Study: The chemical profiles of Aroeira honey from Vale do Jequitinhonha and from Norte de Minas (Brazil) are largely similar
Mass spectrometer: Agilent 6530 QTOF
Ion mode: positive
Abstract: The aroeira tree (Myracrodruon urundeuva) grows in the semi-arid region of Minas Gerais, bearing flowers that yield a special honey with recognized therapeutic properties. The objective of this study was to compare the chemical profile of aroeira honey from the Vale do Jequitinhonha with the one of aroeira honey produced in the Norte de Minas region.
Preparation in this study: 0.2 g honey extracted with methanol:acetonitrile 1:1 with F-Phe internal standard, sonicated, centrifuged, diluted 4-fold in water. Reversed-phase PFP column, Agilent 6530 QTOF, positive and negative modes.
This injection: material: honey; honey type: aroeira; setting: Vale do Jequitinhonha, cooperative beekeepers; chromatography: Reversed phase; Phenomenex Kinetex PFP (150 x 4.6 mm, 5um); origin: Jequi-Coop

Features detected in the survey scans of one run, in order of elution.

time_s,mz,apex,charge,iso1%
680,441.297,1.1e3,-,-
680,330.177,1.0e3,-,-
680,299.105,9.3e2,-,-
680,149.098,9.3e2,-,-
680,362.191,3.1e3,-,-
680,201.124,1.4e3,-,-
680,293.131,1.3e3,-,-
680,114.092,1.3e3,-,-
680,153.132,1.2e3,-,-
681,701.392,1.7e3,-,-
681,370.174,1.5e3,-,-
681,135.115,1.2e3,-,-
681,141.090,1.5e3,-,-
681,352.096,1.3e3,-,-
682,388.166,1.6e3,-,-
682,125.097,1.4e3,-,-
682,343.141,1.0e3,-,-
682,382.151,9.8e2,-,-
682,420.202,2.0e3,-,-
682,144.079,1.2e3,-,-
682,111.046,1.1e3,-,-
682,243.062,1.0e3,-,-
682,313.175,9.3e2,-,-
683,220.028,2.1e3,-,-
683,244.942,1.9e3,-,-
683,141.959,1.1e3,-,-
683,161.025,9.8e2,-,-
683,417.204,9.2e2,-,-
683,387.162,3.6e3,-,-
683,264.054,3.0e3,-,-
683,225.016,2.8e3,-,-
683,108.057,2.6e3,-,-
683,217.037,2.4e3,-,-
683,221.066,1.9e3,-,-
683,177.994,1.8e3,-,-
683,262.977,1.7e3,-,-
683,107.049,1.5e3,-,-
683,559.115,1.4e3,-,-
683,132.102,1.3e3,-,-
683,237.041,1.3e3,-,-
683,163.006,1.3e3,-,-
683,105.035,1.3e3,-,-
683,211.062,1.3e3,-,-
683,147.984,1.2e3,-,-
683,247.090,1.1e3,-,-
683,321.126,1.0e3,-,-
683,111.089,1.0e3,-,-
683,250.077,1.0e3,-,-
683,180.995,1.0e3,-,-
683,384.190,9.9e2,-,-
684,537.143,3.9e3,1,21
684,597.310,3.8e3,1,31
684,387.052,3.6e3,-,-
684,333.155,3.4e3,-,-
684,367.143,3.1e3,-,-
684,247.085,2.5e3,-,-
684,193.017,2.4e3,-,-
684,210.968,2.1e3,-,-
684,236.047,2.1e3,-,-
684,265.039,2.0e3,-,-
684,227.015,1.9e3,-,-
684,191.003,1.9e3,-,-
684,239.089,1.7e3,-,-
684,240.994,1.7e3,-,-
684,377.089,1.6e3,-,-
684,213.041,1.5e3,-,-
684,167.035,1.5e3,-,-
684,372.170,1.4e3,-,-
684,389.118,1.3e3,-,-
684,209.115,1.2e3,-,-
684,364.122,1.1e3,-,-
684,521.170,1.1e3,-,-
684,575.092,1.0e3,-,-
684,273.007,9.8e2,-,-
684,269.065,9.6e2,-,-
684,255.119,2.9e3,-,-
684,178.999,2.1e3,-,-
684,365.107,1.6e3,-,-
684,427.100,1.6e3,1,40
684,287.014,1.4e3,-,-
684,455.033,1.4e3,-,-
684,105.033,1.2e3,-,-
684,249.147,1.1e3,-,-
684,223.063,1.0e3,-,-
684,194.995,9.8e2,-,-
684,451.021,9.4e2,-,-
685,130.065,2.8e3,-,-
685,363.115,2.6e3,-,-
685,393.297,2.6e3,-,-
685,483.169,2.0e3,-,-
685,309.125,1.5e3,-,-
685,117.990,1.3e3,-,-
685,136.075,1.1e3,-,-
685,287.144,1.0e3,-,-
685,315.156,3.4e3,1,25
685,488.269,2.0e3,-,-
685,179.069,1.6e3,-,-
685,106.041,1.2e3,-,-
685,133.050,1.2e3,-,-
685,382.144,1.2e3,-,-
685,391.208,1.1e3,-,-
685,379.282,1.0e3,-,-
685,377.145,9.6e2,-,-
686,129.102,1.9e3,-,-
686,254.113,1.5e3,-,-
686,174.091,1.1e3,-,-
686,210.149,1.0e3,-,-
686,243.118,9.9e2,-,-
686,349.177,9.5e2,-,-
686,164.927,9.4e2,-,-
686,445.796,3.0e3,-,-
686,313.179,1.9e3,-,-
686,109.072,1.9e3,-,-
686,305.157,1.4e3,-,-
686,393.191,1.2e3,-,-
687,100.931,1.6e3,-,-
687,198.127,1.5e3,-,-
687,216.979,9.2e2,-,-
687,217.108,1.3e3,-,-
688,128.951,1.5e3,-,-
688,163.121,1.3e3,-,-
688,133.101,1.2e3,-,-
688,170.994,1.1e3,-,-
688,273.099,9.9e2,-,-
688,401.157,9.5e2,-,-
688,243.938,9.4e2,-,-
688,144.044,2.5e3,-,-
688,230.011,1.8e3,-,-
688,369.065,1.7e3,-,-
688,353.303,1.4e3,-,-
688,349.184,1.1e3,-,-
688,143.061,9.7e2,-,-
689,122.128,1.6e3,-,-
689,261.129,1.5e3,-,-
689,134.892,1.0e3,-,-
689,283.144,3.1e3,-,-
689,149.095,1.3e3,-,-
689,395.202,1.3e3,-,-
689,265.022,1.2e3,-,-
689,271.115,1.2e3,-,-
689,155.108,1.2e3,-,-
689,321.126,1.0e3,-,-
689,279.163,9.8e2,-,-
690,308.088,1.7e3,-,-
690,172.037,1.3e3,-,-
690,116.929,1.2e3,-,-
690,144.102,1.2e3,-,-
690,235.094,2.2e3,-,-
690,348.124,1.7e3,-,-
690,147.043,1.4e3,-,-
690,382.146,1.2e3,-,-
690,150.111,1.2e3,-,-
690,207.034,9.7e2,-,-
691,163.074,2.3e3,-,-
691,128.142,1.1e3,-,-
691,410.176,1.1e3,-,-
691,172.076,1.0e3,-,-
691,331.106,2.5e3,-,-
691,257.136,2.5e3,-,-
691,309.124,1.9e3,-,-
691,381.195,1.5e3,-,-
691,195.102,1.2e3,-,-
691,745.418,1.2e3,-,-
691,142.948,1.1e3,-,-
692,384.204,3.2e3,2,32
692,282.113,2.2e3,-,-
692,269.129,1.1e3,-,-
692,368.068,1.1e3,-,-
692,411.172,1.0e3,-,-
692,270.118,9.6e2,-,-
693,315.150,3.9e3,-,-
693,325.036,2.6e3,-,-
693,171.149,2.1e3,-,-
693,303.146,2.1e3,-,-
693,111.044,1.3e3,-,-
693,455.188,1.3e3,-,-
693,392.189,9.6e2,-,-
693,443.803,9.2e2,-,-
693,240.138,1.9e3,-,-
693,213.079,1.6e3,-,-
693,296.132,1.5e3,-,-
693,253.143,1.4e3,-,-
693,137.964,1.3e3,-,-
693,367.124,1.1e3,-,-
693,207.099,1.0e3,-,-
693,281.136,9.7e2,-,-
694,505.209,2.3e3,-,-
694,171.101,2.1e3,-,-
694,153.091,2.0e3,-,-
694,245.085,1.5e3,-,-
694,489.232,1.3e3,-,-
694,647.233,1.3e3,-,-
694,481.111,1.1e3,-,-
694,251.128,1.1e3,-,-
694,443.159,1.1e3,-,-
694,284.056,1.1e3,-,-
694,207.135,1.1e3,-,-
694,255.058,3.8e3,-,-
694,603.269,3.7e3,1,38
694,212.089,2.7e3,-,-
694,453.114,2.0e3,-,-
694,459.129,1.9e3,-,-
694,513.138,1.8e3,-,-
694,387.189,1.7e3,-,-
694,441.295,1.6e3,-,-
694,419.158,1.6e3,-,-
694,309.056,1.5e3,-,-
694,475.096,1.4e3,-,-
694,309.086,1.2e3,-,-
694,609.261,1.0e3,-,-
695,329.172,3.8e3,-,-
695,153.022,3.0e3,-,-
695,185.116,3.0e3,-,-
695,407.122,2.0e3,-,-
695,157.121,1.8e3,-,-
695,231.053,1.7e3,-,-
695,279.158,1.3e3,-,-
695,347.015,1.3e3,-,-
695,279.087,1.3e3,-,-
695,441.300,1.1e3,-,-
695,321.126,1.1e3,-,-
695,389.186,1.0e3,-,-
695,267.158,9.6e2,-,-
695,164.928,9.2e2,-,-
695,252.107,2.0e3,-,-
695,245.032,1.7e3,-,-
695,389.111,1.4e3,-,-
695,137.059,1.3e3,-,-
695,316.157,1.3e3,-,-
695,253.107,1.2e3,-,-
695,217.103,1.1e3,-,-
695,330.124,9.4e2,-,-
696,201.125,1.8e3,-,-
696,279.119,1.5e3,-,-
696,287.145,1.3e3,-,-
696,478.169,1.2e3,-,-
696,361.111,1.2e3,-,-
696,331.169,1.0e3,-,-
696,116.975,1.0e3,-,-
696,257.132,3.5e3,-,-
696,641.337,1.8e3,-,-
696,241.122,1.7e3,-,-
696,271.119,1.2e3,-,-
696,295.117,1.0e3,-,-
697,149.059,2.6e3,-,-
697,281.177,1.8e3,-,-
697,297.109,1.8e3,-,-
697,111.088,1.3e3,-,-
697,270.117,1.3e3,-,-
697,325.272,1.2e3,-,-
697,165.055,1.0e3,-,-
697,330.175,1.0e3,-,-
697,236.162,9.3e2,-,-
697,229.142,2.5e3,-,-
697,349.093,2.4e3,-,-
697,133.064,1.1e3,-,-
697,207.030,1.1e3,-,-
697,105.036,1.0e3,-,-
698,135.116,1.7e3,-,-
698,273.172,1.5e3,-,-
698,281.100,1.5e3,-,-
698,265.026,1.2e3,-,-
698,194.119,1.1e3,-,-
698,167.106,9.8e2,-,-
698,195.093,2.1e3,-,-
698,150.115,1.5e3,-,-
698,349.181,1.3e3,-,-
698,162.112,1.2e3,-,-
698,233.134,1.1e3,-,-
698,579.293,9.3e2,-,-
699,281.172,2.3e3,-,-
699,181.053,1.7e3,-,-
699,269.100,1.6e3,-,-
699,532.298,1.6e3,-,-
699,163.074,1.4e3,-,-
699,381.086,1.0e3,-,-
699,227.125,3.8e3,-,-
699,337.118,1.9e3,-,-
699,268.064,1.9e3,-,-
699,265.098,1.3e3,-,-
700,223.131,3.6e3,1,17
700,261.103,1.8e3,-,-
700,217.080,1.5e3,-,-
700,126.967,1.4e3,-,-
700,105.032,1.4e3,-,-
700,186.148,1.3e3,-,-
700,177.055,1.1e3,-,-
700,179.142,1.1e3,-,-
700,384.195,1.0e3,-,-
700,109.075,2.2e3,-,-
700,234.146,1.2e3,-,-
700,237.105,1.1e3,-,-
700,158.060,1.1e3,-,-
700,124.113,1.1e3,-,-
700,311.142,9.3e2,-,-
701,108.080,3.7e3,-,-
701,277.134,2.9e3,-,-
701,243.120,2.4e3,-,-
701,217.107,1.3e3,-,-
701,243.940,9.4e2,-,-
701,406.218,3.7e3,2,35
701,102.128,2.1e3,-,-
701,308.091,1.5e3,-,-
701,280.154,1.5e3,-,-
701,257.136,1.3e3,-,-
701,414.200,1.2e3,-,-
701,450.210,9.8e2,-,-
702,201.125,1.7e3,-,-
702,318.125,1.4e3,-,-
702,432.192,1.3e3,-,-
702,141.958,1.2e3,-,-
702,353.098,1.3e3,-,-
702,789.445,1.1e3,-,-
702,289.130,1.0e3,-,-
702,120.954,9.3e2,-,-
702,152.903,9.2e2,-,-
703,410.148,1.9e3,1,32
703,279.160,1.4e3,-,-
703,241.139,1.1e3,-,-
703,221.117,1.1e3,-,-
703,349.145,9.7e2,-,-
703,410.154,1.3e3,-,-
703,137.965,1.2e3,-,-
703,353.305,9.2e2,-,-
704,455.181,1.8e3,-,-
704,217.101,1.3e3,-,-
704,307.112,1.2e3,-,-
704,110.072,1.1e3,-,-
704,317.157,1.1e3,-,-
704,185.115,1.0e3,-,-
704,294.130,2.0e3,-,-
704,130.065,1.7e3,-,-
704,170.996,1.2e3,-,-
704,281.044,1.1e3,-,-
704,292.197,9.7e2,-,-
704,144.101,9.7e2,-,-
705,352.098,1.9e3,-,-
705,331.171,1.9e3,-,-
705,331.106,1.4e3,-,-
705,255.120,1.3e3,-,-
705,128.144,9.4e2,-,-
705,211.082,2.1e3,-,-
705,344.149,1.3e3,-,-
705,305.153,1.2e3,-,-
705,311.113,1.2e3,-,-
705,234.151,1.1e3,-,-
705,116.975,1.0e3,-,-
705,195.097,1.0e3,-,-
706,150.126,1.7e3,-,-
706,218.049,1.5e3,-,-
706,179.068,1.5e3,-,-
706,133.100,1.4e3,-,-
706,415.162,9.7e2,-,-
706,361.101,9.7e2,-,-
706,107.049,2.5e3,-,-
706,363.122,2.1e3,-,-
706,201.121,1.5e3,-,-
706,270.117,1.5e3,-,-
706,194.994,1.3e3,-,-
706,111.092,1.3e3,-,-
706,123.117,1.2e3,-,-
706,354.176,1.1e3,-,-
706,253.075,1.1e3,-,-
706,271.118,1.1e3,-,-
706,236.057,1.0e3,-,-
706,393.153,1.0e3,-,-
706,685.361,1.0e3,-,-
706,161.095,9.2e2,-,-
707,237.109,2.8e3,-,-
707,379.106,2.4e3,-,-
707,309.129,2.4e3,-,-
707,217.052,2.2e3,-,-
707,495.097,1.9e3,-,-
707,194.974,1.8e3,-,-
707,142.122,1.7e3,-,-
707,221.115,1.3e3,-,-
707,384.200,1.1e3,-,-
707,204.981,1.0e3,-,-
707,251.126,1.0e3,-,-
707,321.125,3.6e3,-,-
707,237.008,3.6e3,-,-
707,288.979,2.5e3,-,-
707,469.155,2.4e3,-,-
707,175.023,2.2e3,-,-
707,232.028,1.8e3,-,-
707,235.061,1.8e3,-,-
707,110.068,1.8e3,-,-
707,382.149,1.5e3,-,-
707,325.127,1.4e3,-,-
707,427.100,1.1e3,-,-
707,453.177,1.0e3,-,-
707,330.176,1.0e3,-,-
707,197.117,9.2e2,-,-
708,262.237,3.8e3,1,24
708,291.196,3.4e3,-,-
708,221.028,1.5e3,-,-
708,261.045,1.1e3,-,-
708,353.124,9.9e2,-,-
708,325.036,9.7e2,-,-
708,191.105,3.2e3,-,-
